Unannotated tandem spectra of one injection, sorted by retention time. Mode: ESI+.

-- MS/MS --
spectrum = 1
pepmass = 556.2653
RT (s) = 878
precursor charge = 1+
n | M/Z | intensity
--- | --- | ---
1 | 63.0004 | 99
2 | 73.0656 | 2
3 | 88.0222 | 4
4 | 89.0603 | 6
5 | 107.0263 | 100
6 | 133.0862 | 3
7 | 151.0523 | 42
8 | 170.0969 | 2
9 | 171.1044 | 3
10 | 174.0916 | 4
11 | 186.0916 | 6
12 | 195.0786 | 10
13 | 239.9238 | 4
14 | 257.9343 | 3
15 | 387.8922 | 5
16 | 388.8977 | 12
17 | 389.8903 | 5
18 | 406.9095 | 2

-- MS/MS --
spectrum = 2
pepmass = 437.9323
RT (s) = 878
n | M/Z | intensity
--- | --- | ---
1 | 88.0222 | 100
2 | 89.0258 | 2
3 | 97.0654 | 3
4 | 113.0602 | 2
5 | 123.0808 | 3
6 | 131.0706 | 3
7 | 140.0927 | 4
8 | 167.9940 | 6
9 | 170.0968 | 2
10 | 174.0916 | 5
11 | 186.0916 | 2
12 | 195.1385 | 2
13 | 251.0852 | 11
14 | 252.0888 | 3
15 | 270.9457 | 58
16 | 271.9470 | 3
17 | 374.0963 | 2
18 | 409.1258 | 3

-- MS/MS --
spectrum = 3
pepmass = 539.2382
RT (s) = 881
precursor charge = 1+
n | M/Z | intensity
--- | --- | ---
1 | 63.0005 | 100
2 | 88.0222 | 2
3 | 89.0604 | 5
4 | 107.0264 | 62
5 | 123.0807 | 2
6 | 151.0524 | 21
7 | 170.0971 | 2
8 | 174.0918 | 4
9 | 186.0918 | 4
10 | 195.0791 | 2
11 | 250.0771 | 2
12 | 251.0860 | 3
13 | 327.1137 | 9

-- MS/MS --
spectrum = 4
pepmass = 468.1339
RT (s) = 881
n | M/Z | intensity
--- | --- | ---
1 | 89.0606 | 3
2 | 107.0264 | 100
3 | 108.0298 | 3
4 | 151.0524 | 57
5 | 167.9937 | 4
6 | 169.0887 | 4
7 | 170.0968 | 14
8 | 171.1040 | 2
9 | 174.0916 | 10
10 | 186.0915 | 3
11 | 195.0787 | 22
12 | 202.0871 | 2
13 | 234.0592 | 5

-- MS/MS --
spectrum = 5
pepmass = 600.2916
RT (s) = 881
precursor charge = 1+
n | M/Z | intensity
--- | --- | ---
1 | 63.0004 | 100
2 | 73.0655 | 2
3 | 88.0223 | 6
4 | 89.0604 | 6
5 | 107.0264 | 93
6 | 130.1594 | 3
7 | 133.0864 | 3
8 | 151.0524 | 39
9 | 168.0813 | 2
10 | 174.0917 | 4
11 | 186.0918 | 5
12 | 195.0787 | 9

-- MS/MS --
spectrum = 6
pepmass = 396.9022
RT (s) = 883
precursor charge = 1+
n | M/Z | intensity
--- | --- | ---
1 | 88.0222 | 4
2 | 100.0222 | 2
3 | 123.0808 | 2
4 | 146.0274 | 3
5 | 167.9942 | 3
6 | 170.0967 | 13
7 | 171.1042 | 5
8 | 172.0759 | 3
9 | 174.0917 | 20
10 | 175.0953 | 2
11 | 186.0918 | 16
12 | 202.0868 | 5
13 | 229.9151 | 4
14 | 234.0588 | 6
15 | 246.9185 | 9
16 | 247.9263 | 100
17 | 248.9169 | 6
18 | 248.9296 | 4
19 | 249.9238 | 3
20 | 252.0680 | 4
21 | 333.0734 | 2
22 | 396.8969 | 7

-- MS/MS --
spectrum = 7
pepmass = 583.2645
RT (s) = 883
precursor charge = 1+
n | M/Z | intensity
--- | --- | ---
1 | 63.0004 | 100
2 | 73.0655 | 2
3 | 88.0223 | 6
4 | 89.0604 | 5
5 | 107.0264 | 64
6 | 123.0810 | 3
7 | 149.0299 | 4
8 | 151.0524 | 22
9 | 167.9940 | 3
10 | 168.0813 | 6
11 | 169.0872 | 2
12 | 170.0969 | 4
13 | 171.1044 | 3
14 | 174.0918 | 9
15 | 186.0917 | 10
16 | 195.0788 | 3
17 | 203.0939 | 3
18 | 235.0665 | 2
19 | 250.0779 | 3
20 | 327.1140 | 2
21 | 368.0533 | 2

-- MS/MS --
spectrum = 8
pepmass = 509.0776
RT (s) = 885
n | M/Z | intensity
--- | --- | ---
1 | 88.0221 | 4
2 | 110.0479 | 8
3 | 136.0218 | 5
4 | 149.0297 | 19
5 | 167.9939 | 4
6 | 168.0810 | 4
7 | 169.0883 | 3
8 | 170.0965 | 8
9 | 171.1045 | 6
10 | 174.0917 | 11
11 | 186.0917 | 16
12 | 187.0949 | 4
13 | 216.0471 | 3
14 | 217.0558 | 5
15 | 233.0509 | 7
16 | 234.0584 | 4
17 | 235.0663 | 8
18 | 248.0200 | 3
19 | 251.0852 | 4
20 | 262.1342 | 11
21 | 303.0954 | 46
22 | 304.0991 | 5
23 | 320.0443 | 7
24 | 335.0676 | 100
25 | 336.0724 | 20
26 | 341.9082 | 4
27 | 351.0628 | 7
28 | 367.0576 | 8
29 | 368.0653 | 22
30 | 369.0691 | 3
31 | 383.0353 | 5
32 | 399.0299 | 12
33 | 400.0350 | 3
34 | 401.0452 | 5
35 | 446.1189 | 6
36 | 509.0793 | 6

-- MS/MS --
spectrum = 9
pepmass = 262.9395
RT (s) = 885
n | M/Z | intensity
--- | --- | ---
1 | 57.0708 | 4
2 | 69.0708 | 3
3 | 81.0707 | 4
4 | 83.0862 | 3
5 | 84.9604 | 3
6 | 88.0223 | 6
7 | 95.0862 | 5
8 | 97.0655 | 3
9 | 99.0811 | 5
10 | 107.0860 | 3
11 | 109.0652 | 3
12 | 109.1017 | 3
13 | 111.0811 | 2
14 | 113.0603 | 3
15 | 116.0534 | 13
16 | 121.1017 | 3
17 | 123.0810 | 4
18 | 123.1173 | 2
19 | 125.0965 | 3
20 | 127.0757 | 3
21 | 167.9942 | 6
22 | 172.0760 | 3
23 | 172.1157 | 18
24 | 186.0643 | 2
25 | 205.1217 | 2
26 | 207.9518 | 6
27 | 221.9116 | 3
28 | 225.9625 | 4
29 | 238.9273 | 4
30 | 239.9240 | 100
31 | 240.9266 | 9
32 | 247.1109 | 2
33 | 256.9377 | 5
34 | 257.9346 | 54
35 | 258.9366 | 5
36 | 262.9400 | 8

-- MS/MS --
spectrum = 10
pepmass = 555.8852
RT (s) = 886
n | M/Z | intensity
--- | --- | ---
1 | 89.0604 | 4
2 | 107.0264 | 100
3 | 133.0861 | 3
4 | 151.0524 | 55
5 | 167.9937 | 3
6 | 170.0968 | 2
7 | 195.0787 | 20
8 | 235.0668 | 2
9 | 239.9238 | 7
10 | 257.9345 | 3
11 | 387.8922 | 40
12 | 388.8979 | 54
13 | 389.8907 | 14
14 | 405.9062 | 2
15 | 406.9103 | 11

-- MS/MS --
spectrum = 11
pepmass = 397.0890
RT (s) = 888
n | M/Z | intensity
--- | --- | ---
1 | 146.0273 | 3
2 | 167.9939 | 4
3 | 170.0968 | 8
4 | 171.1041 | 2
5 | 174.0917 | 11
6 | 186.0918 | 6
7 | 202.0864 | 3
8 | 229.9149 | 4
9 | 234.0587 | 5
10 | 246.9187 | 3
11 | 247.9263 | 100
12 | 248.9170 | 7
13 | 248.9293 | 5
14 | 249.9243 | 8
15 | 252.0681 | 3
16 | 333.0735 | 3
17 | 394.9603 | 2
18 | 397.0896 | 4

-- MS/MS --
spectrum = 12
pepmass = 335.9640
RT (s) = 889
n | M/Z | intensity
--- | --- | ---
1 | 59.0500 | 2
2 | 63.0005 | 4
3 | 69.0707 | 2
4 | 88.0222 | 4
5 | 95.0862 | 2
6 | 97.0654 | 7
7 | 98.0688 | 3
8 | 99.0447 | 2
9 | 101.0603 | 4
10 | 107.0263 | 3
11 | 109.0654 | 2
12 | 113.0601 | 5
13 | 123.0809 | 5
14 | 139.0894 | 2
15 | 140.0927 | 29
16 | 165.9784 | 6
17 | 166.9862 | 94
18 | 167.9740 | 4
19 | 167.9915 | 29
20 | 168.0819 | 6
21 | 168.9818 | 100
22 | 169.0909 | 64
23 | 169.9852 | 14
24 | 170.9771 | 3
25 | 171.1044 | 10
26 | 183.9382 | 2
27 | 186.0916 | 5
28 | 199.9461 | 3
29 | 202.0689 | 2
30 | 257.0204 | 2
31 | 259.0160 | 3
32 | 303.0955 | 29
33 | 304.0997 | 6
34 | 309.0158 | 4
35 | 335.9633 | 40

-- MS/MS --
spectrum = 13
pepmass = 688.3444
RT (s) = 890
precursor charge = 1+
n | M/Z | intensity
--- | --- | ---
1 | 63.0004 | 100
2 | 73.0656 | 3
3 | 89.0604 | 6
4 | 107.0264 | 80
5 | 117.0914 | 3
6 | 133.0865 | 2
7 | 151.0524 | 31
8 | 174.0917 | 4
9 | 186.0919 | 3
10 | 195.0786 | 7
11 | 235.0665 | 3
12 | 250.0779 | 3
13 | 344.1072 | 2

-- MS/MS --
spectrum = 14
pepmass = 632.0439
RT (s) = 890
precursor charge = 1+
n | M/Z | intensity
--- | --- | ---
1 | 64.9975 | 5
2 | 109.0234 | 3
3 | 174.0916 | 3
4 | 186.0918 | 6
5 | 235.0665 | 3
6 | 332.0443 | 16
7 | 333.0491 | 2
8 | 335.0307 | 6
9 | 364.0341 | 100
10 | 365.0372 | 12
11 | 397.0148 | 3
12 | 568.0835 | 3

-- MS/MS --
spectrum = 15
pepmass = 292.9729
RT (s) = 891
n | M/Z | intensity
--- | --- | ---
1 | 84.9603 | 18
2 | 88.0222 | 11
3 | 123.0809 | 3
4 | 155.0730 | 4
5 | 157.0500 | 9
6 | 157.0887 | 3
7 | 167.9937 | 6
8 | 170.0968 | 7
9 | 171.1042 | 8
10 | 172.0758 | 4
11 | 172.1118 | 5
12 | 173.0840 | 11
13 | 173.1076 | 3
14 | 174.0909 | 3
15 | 186.0916 | 2
16 | 187.0992 | 7
17 | 188.1061 | 5
18 | 218.0491 | 6
19 | 223.9514 | 15
20 | 233.0741 | 2
21 | 236.0605 | 14
22 | 237.0456 | 6
23 | 241.9620 | 31
24 | 250.0769 | 10
25 | 251.0852 | 100
26 | 252.0663 | 14
27 | 252.0891 | 6
28 | 259.9725 | 4
29 | 278.0724 | 53
30 | 279.0751 | 4

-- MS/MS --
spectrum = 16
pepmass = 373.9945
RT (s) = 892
n | M/Z | intensity
--- | --- | ---
1 | 57.0706 | 3
2 | 88.0222 | 100
3 | 97.0653 | 4
4 | 113.0600 | 3
5 | 115.0759 | 3
6 | 119.9941 | 17
7 | 123.0811 | 5
8 | 167.9938 | 8
9 | 169.0864 | 5
10 | 171.1042 | 3
11 | 174.0917 | 3
12 | 186.0917 | 3
13 | 241.9606 | 4
14 | 250.0778 | 3
15 | 289.2018 | 5
16 | 299.1868 | 21
17 | 300.1904 | 3
18 | 355.2496 | 29
19 | 356.2523 | 6

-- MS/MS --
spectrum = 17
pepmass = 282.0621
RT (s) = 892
n | M/Z | intensity
--- | --- | ---
1 | 69.0465 | 6
2 | 81.0715 | 2
3 | 88.0233 | 3
4 | 97.0665 | 2
5 | 101.0615 | 2
6 | 109.0662 | 3
7 | 109.1028 | 2
8 | 121.1030 | 2
9 | 123.0809 | 9
10 | 137.0974 | 3
11 | 165.9785 | 9
12 | 166.9866 | 3
13 | 167.9942 | 8
14 | 170.0967 | 4
15 | 171.1046 | 7
16 | 172.1112 | 3
17 | 183.9889 | 60
18 | 184.9925 | 4
19 | 223.9511 | 11
20 | 237.0590 | 64
21 | 238.0600 | 29
22 | 239.0585 | 6
23 | 241.9251 | 5
24 | 241.9620 | 24
25 | 251.0856 | 3
26 | 252.0824 | 100
27 | 253.0840 | 51
28 | 254.0821 | 13
29 | 258.9211 | 9
30 | 259.9725 | 4
31 | 266.0560 | 4

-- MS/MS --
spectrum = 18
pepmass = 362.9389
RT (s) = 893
n | M/Z | intensity
--- | --- | ---
1 | 57.0708 | 5
2 | 59.0501 | 3
3 | 70.0659 | 3
4 | 95.0862 | 3
5 | 97.0654 | 7
6 | 99.0448 | 4
7 | 99.0812 | 2
8 | 111.0807 | 2
9 | 113.0602 | 4
10 | 123.0810 | 3
11 | 141.0915 | 3
12 | 149.0236 | 6
13 | 166.9862 | 11
14 | 167.9940 | 100
15 | 168.9972 | 10
16 | 169.0863 | 5
17 | 169.9896 | 9
18 | 170.0891 | 5
19 | 227.1281 | 5
20 | 228.1317 | 11
21 | 239.9240 | 11
22 | 241.9234 | 5
23 | 241.9611 | 2
24 | 242.9306 | 2
25 | 257.9344 | 5

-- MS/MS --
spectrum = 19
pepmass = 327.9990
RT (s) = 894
n | M/Z | intensity
--- | --- | ---
1 | 84.9603 | 6
2 | 88.0221 | 5
3 | 97.0653 | 4
4 | 98.9850 | 10
5 | 130.0655 | 4
6 | 146.0968 | 3
7 | 157.0890 | 84
8 | 158.0606 | 12
9 | 158.0923 | 11
10 | 161.0124 | 11
11 | 167.9942 | 5
12 | 170.0967 | 75
13 | 171.1034 | 23
14 | 172.0760 | 100
15 | 172.1078 | 6
16 | 173.0798 | 13
17 | 174.0917 | 36
18 | 175.0950 | 4
19 | 179.0237 | 4
20 | 186.0918 | 10
21 | 187.0951 | 5
22 | 202.0863 | 10
23 | 223.9525 | 2
24 | 234.0586 | 18
25 | 241.9622 | 6
26 | 252.0674 | 10
27 | 280.1050 | 14
28 | 300.0040 | 2
29 | 312.0901 | 55
30 | 313.0935 | 11

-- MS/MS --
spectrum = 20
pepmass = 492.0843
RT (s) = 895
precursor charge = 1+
n | M/Z | intensity
--- | --- | ---
1 | 88.0224 | 5
2 | 123.0808 | 2
3 | 136.0219 | 10
4 | 149.0298 | 3
5 | 167.9937 | 4
6 | 168.0812 | 11
7 | 169.0880 | 2
8 | 170.0967 | 2
9 | 171.1046 | 49
10 | 172.1078 | 4
11 | 186.0918 | 100
12 | 187.0954 | 9
13 | 233.0508 | 2
14 | 251.0857 | 5
15 | 279.0780 | 3
16 | 303.0956 | 12
17 | 304.0989 | 2
18 | 320.0452 | 4
19 | 326.1060 | 32
20 | 327.1085 | 3
21 | 335.0678 | 48
22 | 336.0731 | 12
23 | 367.0575 | 4

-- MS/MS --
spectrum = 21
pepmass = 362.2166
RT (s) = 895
n | M/Z | intensity
--- | --- | ---
1 | 59.0500 | 5
2 | 95.0863 | 3
3 | 97.0655 | 3
4 | 113.0603 | 3
5 | 123.0809 | 5
6 | 141.0914 | 9
7 | 149.0236 | 2
8 | 151.0756 | 6
9 | 166.9862 | 5
10 | 167.9940 | 100
11 | 168.9976 | 7
12 | 169.0863 | 23
13 | 169.9897 | 6
14 | 170.0896 | 4
15 | 227.1282 | 38
16 | 228.1314 | 9
17 | 239.9237 | 12
18 | 241.9244 | 3
19 | 257.9347 | 5

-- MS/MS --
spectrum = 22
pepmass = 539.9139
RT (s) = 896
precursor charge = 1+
n | M/Z | intensity
--- | --- | ---
1 | 62.9997 | 4
2 | 88.0223 | 2
3 | 107.0264 | 3
4 | 167.9940 | 10
5 | 205.9404 | 3
6 | 223.9514 | 20
7 | 241.9622 | 100
8 | 242.9650 | 5
9 | 259.9727 | 18

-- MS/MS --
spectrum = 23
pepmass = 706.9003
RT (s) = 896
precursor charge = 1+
n | M/Z | intensity
--- | --- | ---
1 | 167.9939 | 12
2 | 205.9403 | 2
3 | 223.9513 | 20
4 | 241.9621 | 100
5 | 242.9650 | 4
6 | 251.0852 | 3
7 | 259.9726 | 18
8 | 390.9387 | 6

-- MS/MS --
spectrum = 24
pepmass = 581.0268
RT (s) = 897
n | M/Z | intensity
--- | --- | ---
1 | 88.0223 | 49
2 | 136.0220 | 11
3 | 149.0297 | 100
4 | 167.9940 | 17
5 | 168.0811 | 17
6 | 177.0484 | 9
7 | 198.0375 | 5
8 | 199.0629 | 13
9 | 223.9514 | 16
10 | 241.9621 | 64
11 | 247.0609 | 8
12 | 248.0619 | 58
13 | 249.0645 | 7
14 | 250.0769 | 8
15 | 251.0851 | 5
16 | 259.9732 | 10
17 | 279.0255 | 7
18 | 280.0290 | 12
19 | 281.0322 | 6
20 | 305.0335 | 7
21 | 333.0511 | 5
22 | 334.0599 | 9
23 | 335.0673 | 24
24 | 336.0735 | 9
25 | 349.0476 | 4
26 | 380.0126 | 5
27 | 382.0695 | 5
28 | 386.0214 | 11
29 | 390.9366 | 6
30 | 414.0412 | 13
31 | 415.0487 | 32
32 | 415.1359 | 6
33 | 416.0511 | 5
34 | 424.0169 | 13
35 | 468.0692 | 5
36 | 500.0386 | 12

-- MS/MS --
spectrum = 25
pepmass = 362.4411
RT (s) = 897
n | M/Z | intensity
--- | --- | ---
1 | 97.0653 | 3
2 | 149.0232 | 3
3 | 166.9861 | 6
4 | 167.9940 | 100
5 | 168.9973 | 7
6 | 169.0861 | 3
7 | 169.9895 | 6
8 | 170.0893 | 4
9 | 227.1282 | 6
10 | 228.1316 | 11
11 | 239.9238 | 13
12 | 241.9241 | 3
13 | 241.9618 | 2
14 | 257.9343 | 5

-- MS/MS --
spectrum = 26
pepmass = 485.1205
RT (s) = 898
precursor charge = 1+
n | M/Z | intensity
--- | --- | ---
1 | 88.0222 | 8
2 | 123.0807 | 3
3 | 146.0969 | 2
4 | 167.9940 | 100
5 | 168.9972 | 16
6 | 169.9897 | 9
7 | 170.0966 | 12
8 | 171.1044 | 10
9 | 174.0918 | 15
10 | 175.0955 | 2
11 | 184.1130 | 6
12 | 185.1203 | 27
13 | 186.0919 | 7
14 | 188.1074 | 11
15 | 200.1076 | 2
16 | 202.0863 | 4
17 | 203.0939 | 2
18 | 217.0745 | 2
19 | 217.1102 | 19
20 | 218.1138 | 2
21 | 234.0588 | 2
22 | 237.0464 | 2
23 | 251.0615 | 4
24 | 387.8921 | 2
25 | 406.1353 | 5
26 | 421.1584 | 3
27 | 485.1215 | 11

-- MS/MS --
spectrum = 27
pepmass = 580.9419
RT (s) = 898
n | M/Z | intensity
--- | --- | ---
1 | 88.0223 | 49
2 | 136.0220 | 12
3 | 149.0298 | 100
4 | 150.0332 | 4
5 | 167.9941 | 17
6 | 168.0811 | 17
7 | 177.0483 | 9
8 | 198.0377 | 4
9 | 199.0630 | 13
10 | 223.9516 | 15
11 | 241.9622 | 59
12 | 247.0609 | 9
13 | 248.0619 | 53
14 | 249.0662 | 7
15 | 250.0774 | 10
16 | 251.0849 | 4
17 | 259.9730 | 12
18 | 279.0263 | 8
19 | 280.0282 | 11
20 | 281.0324 | 5
21 | 300.1486 | 4
22 | 305.0331 | 6
23 | 333.0522 | 4
24 | 334.0591 | 8
25 | 335.0676 | 24
26 | 336.0746 | 11
27 | 380.0108 | 6
28 | 382.0698 | 5
29 | 386.0221 | 11
30 | 390.9386 | 8
31 | 414.0413 | 12
32 | 415.0488 | 32
33 | 416.0496 | 5
34 | 424.0168 | 15
35 | 500.0395 | 14
36 | 501.0455 | 5

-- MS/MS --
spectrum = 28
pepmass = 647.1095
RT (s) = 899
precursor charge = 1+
n | M/Z | intensity
--- | --- | ---
1 | 63.0004 | 11
2 | 64.9974 | 14
3 | 89.0605 | 2
4 | 107.0264 | 10
5 | 109.0234 | 12
6 | 123.0806 | 3
7 | 136.0219 | 13
8 | 146.0606 | 5
9 | 149.0298 | 17
10 | 151.0524 | 5
11 | 153.0489 | 5
12 | 157.0765 | 3
13 | 167.9939 | 8
14 | 168.0812 | 11
15 | 169.0884 | 4
16 | 170.0966 | 4
17 | 171.1046 | 26
18 | 186.0917 | 83
19 | 187.0948 | 7
20 | 203.0814 | 2
21 | 219.0763 | 2
22 | 233.0511 | 9
23 | 235.0669 | 9
24 | 251.0611 | 16
25 | 287.0642 | 3
26 | 303.0956 | 35
27 | 304.0987 | 3
28 | 320.0438 | 10
29 | 335.0676 | 100
30 | 336.0726 | 20
31 | 367.0580 | 9
32 | 387.8920 | 3
33 | 399.0316 | 8
34 | 417.0406 | 7
35 | 481.1319 | 14
36 | 482.1336 | 3

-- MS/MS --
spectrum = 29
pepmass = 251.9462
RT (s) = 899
n | M/Z | intensity
--- | --- | ---
1 | 170.0966 | 4
2 | 171.1046 | 6
3 | 236.0618 | 100
4 | 237.0623 | 22
5 | 238.0596 | 3

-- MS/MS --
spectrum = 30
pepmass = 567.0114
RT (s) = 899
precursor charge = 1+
n | M/Z | intensity
--- | --- | ---
1 | 88.0223 | 5
2 | 97.0655 | 3
3 | 123.0811 | 4
4 | 136.0219 | 28
5 | 167.9941 | 10
6 | 171.1041 | 4
7 | 186.0917 | 15
8 | 231.0906 | 3
9 | 236.0617 | 6
10 | 249.1013 | 5
11 | 249.9243 | 12
12 | 251.0852 | 59
13 | 251.9144 | 7
14 | 252.0871 | 6
15 | 265.0101 | 16
16 | 267.9252 | 3
17 | 282.1385 | 3
18 | 300.1493 | 7
19 | 319.0362 | 7
20 | 320.0430 | 5
21 | 323.0313 | 5
22 | 323.1068 | 5
23 | 335.0677 | 8
24 | 351.0258 | 4
25 | 354.0370 | 4
26 | 366.0368 | 4
27 | 367.0451 | 6
28 | 368.0529 | 23
29 | 369.0543 | 4
30 | 397.8957 | 3
31 | 398.8906 | 24
32 | 399.8930 | 47
33 | 400.0251 | 100
34 | 400.1287 | 3
35 | 400.8896 | 62
36 | 401.0272 | 21

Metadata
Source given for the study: environmental samples
Sample: material: fracking fluid; method: amino acid targeted analysis
Project: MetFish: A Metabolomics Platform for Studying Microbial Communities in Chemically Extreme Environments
